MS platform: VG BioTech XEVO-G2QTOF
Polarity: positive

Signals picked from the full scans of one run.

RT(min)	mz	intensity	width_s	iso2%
12.09	365.167	3.6e2	2	-
12.09	427.379	7.3e2	1	-
12.09	565.146	2.9e2	2	-
12.10	466.340	6.9e2	1	-
12.10	485.362	2.9e2	1	-
12.10	234.964	4.7e2	2	-
12.11	234.968	3.3e2	1	-
12.11	467.339	3.2e2	2	-
12.11	338.340	2.9e2	1	-
12.12	338.346	2.9e2	1	-
12.12	365.171	2.9e2	1	-
12.12	354.410	3.5e2	1	-
12.13	226.180	3.5e2	3	-
12.13	254.159	3.3e2	1	-
12.13	233.080	3.3e2	1	-
12.13	240.160	5.6e2	1	-
12.14	225.165	5.6e2	1	-
12.14	289.140	5.4e2	1	-
12.14	335.193	4.1e2	1	-
12.14	365.167	3.6e2	1	-
12.14	236.964	4.1e2	3	-
12.14	338.345	4.0e2	1	-
12.14	367.182	3.7e2	1	-
12.14	234.965	3.7e2	1	-
12.14	171.149	5.0e2	2	-
12.14	141.958	3.0e2	2	-
12.14	236.143	4.0e2	4	-
12.15	289.145	4.1e2	1	-
12.15	335.203	3.9e2	1	-
12.15	184.985	3.4e2	3	-
12.15	466.346	3.1e2	1	-
12.15	349.177	4.7e2	4	-
12.16	472.440	3.1e2	1	-
12.16	338.339	3.4e2	1	-
12.16	466.337	4.8e2	1	-
12.16	141.961	2.8e2	0	-
12.16	130.158	5.4e2	1	-
12.16	466.328	4.9e2	2	-
12.16	171.144	2.9e2	1	-
12.17	234.961	4.6e2	2	-
12.17	104.107	4.1e2	2	-
12.17	236.964	4.0e2	2	-
12.17	351.192	4.0e2	2	-
12.17	254.154	5.1e2	2	-
12.17	236.147	3.9e2	2	-
12.18	367.190	3.8e2	2	-
12.19	335.202	4.0e2	1	-
12.19	236.144	4.5e2	1	-
12.19	365.174	3.3e2	1	-
12.19	234.965	4.5e2	1	-
12.19	236.959	4.4e2	1	-
12.20	226.178	3.2e2	1	-
12.20	104.108	3.5e2	1	-
12.20	465.323	6.3e2	1	-
12.20	202.181	3.2e2	3	-
12.21	349.172	5.1e2	1	-
12.21	170.099	3.1e2	1	-
12.21	171.149	5.8e2	7	-
12.21	289.141	5.3e2	2	-
12.21	170.095	4.0e2	1	-
12.21	184.988	3.2e2	1	-
12.21	226.185	3.1e2	0	-
12.21	236.969	3.0e2	1	-
12.22	236.143	3.0e2	3	-
12.23	367.180	3.3e2	1	-
12.23	226.173	3.2e2	1	-
12.23	354.406	3.4e2	3	-
12.23	234.962	5.8e2	2	-
12.23	234.965	4.2e2	1	-
12.23	365.173	3.2e2	1	-
12.23	349.176	4.8e2	1	-
12.23	226.179	3.7e2	3	-
12.24	254.157	3.3e2	0	-
12.24	367.188	4.2e2	1	-
12.24	104.106	3.0e2	2	-
12.24	158.117	7.1e2	1	-
12.24	289.138	4.9e2	1	-
12.24	335.198	4.1e2	1	-
12.25	236.960	5.3e2	2	-
12.25	240.160	3.6e2	3	-
12.25	254.154	5.7e2	2	-
12.25	141.958	4.7e2	2	-
12.26	245.115	6.7e2	1	-
12.26	146.980	5.5e2	2	-
12.26	153.135	4.6e2	2	-
12.27	351.195	3.4e2	1	-
12.27	363.157	3.2e2	2	-
12.27	381.164	2.9e2	2	-
12.27	234.964	5.6e2	2	-
12.27	158.122	4.0e2	1	-
12.27	236.963	6.7e2	3	-
12.28	225.173	5.3e2	1	-
12.28	354.404	3.2e2	1	-
12.28	104.107	3.6e2	1	-
12.28	171.150	5.4e2	1	-
12.29	254.156	3.6e2	1	-
12.29	236.142	3.5e2	3	-
12.29	349.172	4.4e2	1	-
12.29	142.098	2.9e2	1	-
12.30	335.197	5.3e2	2	-
12.30	367.188	4.2e2	2	-
12.30	200.162	3.4e2	1	-
12.30	338.339	3.1e2	1	-
12.30	130.159	5.9e2	3	-
12.31	351.190	4.8e2	1	-
12.31	207.161	3.0e2	1	-
12.31	363.156	3.2e2	1	-
12.31	141.954	4.3e2	1	-
12.31	254.154	4.1e2	1	-
12.31	349.170	4.2e2	1	-
12.32	236.145	3.8e2	4	-
12.32	289.137	4.2e2	1	-
12.32	234.963	6.0e2	3	-
12.32	354.409	3.5e2	1	-
12.32	365.172	2.8e2	1	-
12.32	381.172	3.2e2	1	-
12.32	335.201	4.7e2	1	-
12.33	349.183	3.5e2	1	-
12.33	170.096	2.9e2	1	-
12.33	351.194	3.5e2	3	-
12.34	226.179	3.1e2	3	-
12.35	141.957	4.3e2	4	-
12.35	254.153	3.5e2	1	-
12.35	104.108	3.2e2	1	-
12.35	335.192	3.1e2	1	-
12.35	354.408	3.0e2	2	-
12.36	130.160	4.9e2	1	-
12.36	254.160	3.6e2	2	-
12.36	236.965	4.3e2	1	-
12.36	335.205	3.1e2	1	-
12.36	240.157	3.0e2	1	-
12.37	351.190	3.3e2	2	-
12.37	146.983	3.0e2	1	-
12.37	289.139	5.4e2	3	-
12.38	236.967	3.0e2	1	-
12.38	365.174	3.4e2	1	-
12.38	234.968	4.3e2	1	-
12.38	349.184	3.2e2	1	-
12.38	240.162	3.2e2	2	-
12.38	335.197	5.8e2	3	-
12.39	349.178	5.4e2	4	-
12.39	254.153	4.5e2	3	-
12.39	158.117	6.6e2	8	-
12.40	234.963	6.6e2	1	-
12.40	335.200	4.3e2	1	-
12.40	187.126	2.9e2	1	-
12.41	354.411	3.3e2	1	-
12.41	234.966	4.9e2	1	-
12.41	349.182	4.0e2	1	-
12.42	234.959	3.8e2	1	-
12.42	104.106	3.7e2	5	-
12.42	559.095	4.0e2	1	-
12.43	202.178	3.0e2	1	-
12.43	234.963	5.1e2	1	-
12.43	558.098	6.6e2	5	-
12.43	245.113	6.2e2	4	-
12.43	559.081	3.3e2	1	-
12.43	236.144	3.8e2	1	-
12.43	170.095	3.3e2	2	-
12.43	335.197	4.1e2	1	-
12.43	367.184	3.3e2	2	-
12.44	351.192	5.5e2	1	-
12.44	236.964	5.0e2	6	-
12.44	559.092	5.6e2	1	-
12.44	536.168	5.5e2	2	27
12.44	289.145	4.0e2	1	-
12.44	254.155	4.0e2	4	-
12.45	538.167	2.8e2	3	-
12.45	289.141	5.7e2	7	-
12.45	240.160	4.1e2	2	-
12.45	537.161	3.4e2	1	-
12.46	349.177	5.5e2	3	-
12.48	349.174	4.3e2	2	-
12.48	335.195	4.0e2	2	-
12.48	233.077	3.4e2	2	-
12.49	226.179	3.6e2	2	-
12.49	231.099	3.4e2	3	-
12.49	234.963	4.7e2	6	-
12.49	569.362	3.6e2	7	-
12.50	234.969	3.3e2	1	-
12.50	349.173	5.4e2	1	-
12.50	141.958	6.0e2	4	-
12.51	559.101	3.6e2	1	-
12.52	536.170	3.8e2	1	-
12.52	245.114	6.6e2	3	-
12.52	349.181	4.6e2	0	-
12.52	365.168	2.8e2	2	-
12.52	89.505	3.9e2	1	-
12.52	226.179	3.8e2	2	-
12.52	289.141	4.2e2	2	-
12.52	340.360	3.2e2	2	-
12.53	335.200	4.0e2	1	-
12.53	349.177	4.7e2	1	-
12.54	236.963	5.8e2	2	-
12.54	367.191	4.3e2	2	-
12.54	202.179	3.0e2	2	-
12.54	289.144	5.0e2	1	-
12.54	104.107	2.9e2	3	-
12.54	363.159	2.8e2	2	-
12.55	111.020	3.3e2	4	-
12.55	335.199	4.6e2	1	-
12.55	184.988	3.8e2	1	-
12.55	558.104	3.6e2	1	-
12.55	289.141	5.7e2	2	-
12.55	240.158	3.3e2	1	-
12.56	559.094	3.0e2	1	-
12.56	365.173	3.8e2	3	-
12.56	349.182	4.4e2	2	-
12.56	104.105	3.5e2	1	-
12.57	182.190	3.1e2	2	-
12.57	353.212	3.0e2	1	-
12.57	557.104	5.5e2	2	-
12.57	141.956	7.0e2	1	-
12.57	234.963	4.9e2	4	-
12.58	171.149	4.6e2	3	-
12.58	226.177	4.9e2	1	-
12.58	235.179	3.8e2	1	-
12.58	367.185	3.7e2	2	-
12.59	335.203	4.5e2	1	-
12.59	349.176	4.1e2	1	-
12.59	236.968	2.9e2	2	-
12.59	240.159	7.0e2	1	-
12.59	202.182	5.4e2	2	-
12.59	289.146	3.2e2	1	-
12.59	89.505	3.0e2	1	-
12.59	236.959	2.8e2	1	-
12.59	236.141	5.5e2	1	-
12.59	365.168	3.1e2	1	-
12.60	335.200	4.6e2	3	-
12.60	235.141	2.8e2	1	-
12.60	236.145	5.9e2	2	-
12.60	202.178	3.1e2	1	-
12.60	349.180	4.1e2	3	-
12.60	353.202	3.4e2	1	-
12.61	254.154	6.6e2	3	-
12.61	240.163	5.2e2	2	-
12.62	565.155	3.2e2	1	-
12.62	112.087	5.7e2	4	-
12.62	240.160	4.2e2	1	-
12.63	289.136	3.7e2	1	-
12.63	207.160	3.1e2	1	-
12.63	240.166	3.6e2	1	-
12.64	254.152	4.7e2	2	-
12.64	202.180	4.3e2	2	-
12.64	240.157	3.5e2	1	-
12.64	234.966	5.6e2	2	-
12.64	289.140	6.4e2	4	-
12.64	245.113	5.8e2	1	-
12.64	351.193	3.0e2	2	-
12.65	191.959	2.9e2	2	-
12.65	367.189	4.6e2	1	-
12.65	89.506	3.1e2	2	-
12.66	187.127	2.9e2	2	-
12.66	335.203	3.1e2	1	-
12.67	236.143	4.0e2	2	-
12.67	234.963	6.5e2	6	-
12.67	110.521	2.8e2	1	-
12.67	104.107	6.8e2	4	-
12.67	184.985	2.9e2	4	-
12.68	289.144	5.5e2	1	-
12.68	236.964	5.8e2	1	-
12.68	254.154	4.9e2	1	-
12.68	349.177	3.8e2	1	-
12.68	112.085	4.6e2	2	-
12.69	202.180	3.4e2	2	-
12.70	251.185	2.8e2	1	-
12.70	367.185	2.9e2	2	-
12.70	349.180	4.1e2	3	-
12.71	231.100	3.7e2	1	-
12.71	136.019	3.2e2	1	-
12.72	289.147	5.1e2	1	-
12.72	365.176	3.2e2	3	-
12.72	351.193	3.7e2	3	-
12.72	187.126	3.0e2	1	-
12.72	335.197	3.5e2	1	-
12.72	225.165	5.7e2	0	-
12.73	153.141	3.4e2	1	-
12.73	367.186	4.3e2	1	-
12.74	112.086	4.8e2	1	-
12.74	236.142	4.0e2	0	-
12.74	349.173	3.8e2	1	-
12.75	143.129	3.0e2	1	-
12.75	365.167	2.9e2	2	-
12.76	349.181	5.0e2	1	-
12.76	351.201	3.0e2	1	-
12.76	367.187	3.3e2	1	-
12.76	234.964	4.2e2	1	-
12.77	335.199	3.6e2	2	-
12.77	286.908	5.2e2	1	-
12.77	392.042	7.3e2	1	-
12.77	411.099	6.9e2	1	-
12.77	249.123	5.2e2	1	-
12.77	169.046	3.6e2	1	-
12.77	425.146	3.0e2	1	-
12.78	99.969	7.1e2	0	-
12.78	463.159	6.3e2	1	-
12.78	118.086	5.5e2	1	-
12.78	341.901	5.2e2	0	-
12.78	268.948	5.1e2	1	-
12.78	99.513	4.9e2	1	-
12.78	250.131	4.1e2	1	-
12.78	425.164	4.1e2	1	-
12.78	94.546	3.7e2	1	-
12.78	158.081	3.5e2	1	-
12.78	321.136	3.5e2	1	-
12.78	179.992	3.2e2	1	-
12.78	249.049	3.1e2	1	-
12.78	226.014	6.5e2	1	-
12.78	138.053	4.6e2	1	-
12.78	337.088	4.2e2	1	-
12.78	176.011	4.2e2	1	-
12.78	463.149	3.9e2	1	-
12.78	200.130	3.3e2	1	-
12.78	204.087	3.3e2	1	-
12.78	294.192	3.2e2	1	-
12.78	497.240	3.0e2	1	-
12.78	233.081	2.9e2	1	-
12.78	449.118	2.9e2	1	-
12.78	300.897	4.8e2	1	-
12.78	351.070	4.2e2	1	-
12.78	438.052	3.8e2	1	-
12.78	116.070	3.0e2	1	-
12.78	323.078	2.9e2	1	-
12.78	127.040	6.7e2	1	-
12.78	145.048	4.6e2	1	-
12.78	309.012	3.3e2	1	-
12.78	145.051	5.9e2	1	-
12.78	282.997	4.3e2	0	-
12.78	180.970	3.7e2	1	-
12.78	177.097	3.3e2	1	-
12.79	203.564	6.5e2	1	-
12.79	136.062	5.2e2	1	-
12.79	399.041	5.2e2	1	-
12.79	315.931	5.1e2	1	-
12.79	278.020	4.8e2	1	-
12.79	154.963	4.3e2	1	-
12.79	290.058	3.0e2	1	-
12.79	355.934	6.4e2	1	-
12.79	221.536	4.7e2	1	-
12.79	179.999	4.6e2	1	-
12.79	218.979	3.7e2	2	-
12.79	110.007	7.2e2	1	-
12.79	113.102	6.3e2	2	-
12.79	225.197	5.7e2	2	-
12.79	160.027	5.6e2	1	-
12.79	341.905	5.3e2	1	-
12.79	257.937	5.1e2	1	-
12.79	201.022	4.4e2	1	-
12.79	241.053	3.5e2	1	-
12.79	278.016	4.2e2	1	-
12.79	285.914	3.4e2	1	-
12.79	89.008	4.2e2	1	-
12.79	257.942	4.1e2	1	-
12.79	127.968	3.3e2	1	-
12.79	211.005	2.9e2	1	-
12.80	153.960	5.7e2	3	-
12.80	99.970	5.0e2	2	-
12.80	263.897	4.1e2	1	-
12.80	202.998	3.9e2	1	-
12.80	132.036	3.7e2	1	-
12.80	265.890	3.5e2	1	-
12.80	256.914	3.4e2	1	-
12.80	138.982	3.1e2	1	-
12.80	330.897	3.1e2	2	-
12.80	182.023	5.3e2	1	-
12.80	92.006	4.5e2	2	-
12.80	334.913	3.8e2	1	-
12.80	263.892	3.8e2	1	-
12.80	99.967	3.7e2	1	-
12.80	108.023	3.2e2	1	-
12.80	125.971	7.3e2	2	-
12.80	132.531	7.0e2	2	-
12.80	231.977	6.5e2	2	-
12.80	99.513	6.2e2	2	-
12.80	92.503	5.4e2	2	-
12.80	113.518	5.1e2	2	-
12.80	190.980	5.1e2	2	-
12.80	98.961	4.6e2	2	-
12.80	147.075	3.0e2	2	-
12.80	233.970	2.9e2	2	-
12.80	332.918	5.4e2	1	-
12.80	289.983	5.0e2	2	-
12.80	125.965	2.8e2	1	-
12.80	117.959	5.4e2	2	-
12.80	295.883	3.5e2	1	-
12.80	211.001	2.8e2	1	-
12.80	251.138	6.3e2	1	-
12.80	176.954	4.4e2	3	-
12.80	273.896	2.9e2	2	-
12.80	202.995	2.8e2	2	-
12.81	102.034	7.1e2	2	-
12.81	163.040	5.0e2	1	-
12.81	354.926	3.9e2	1	-
12.81	285.915	3.7e2	1	-
12.81	125.987	6.0e2	2	-
12.81	196.997	3.7e2	1	-
12.81	158.002	3.4e2	2	-
12.81	127.968	2.9e2	1	-
12.81	284.913	6.2e2	2	-
12.81	113.965	3.8e2	0	-
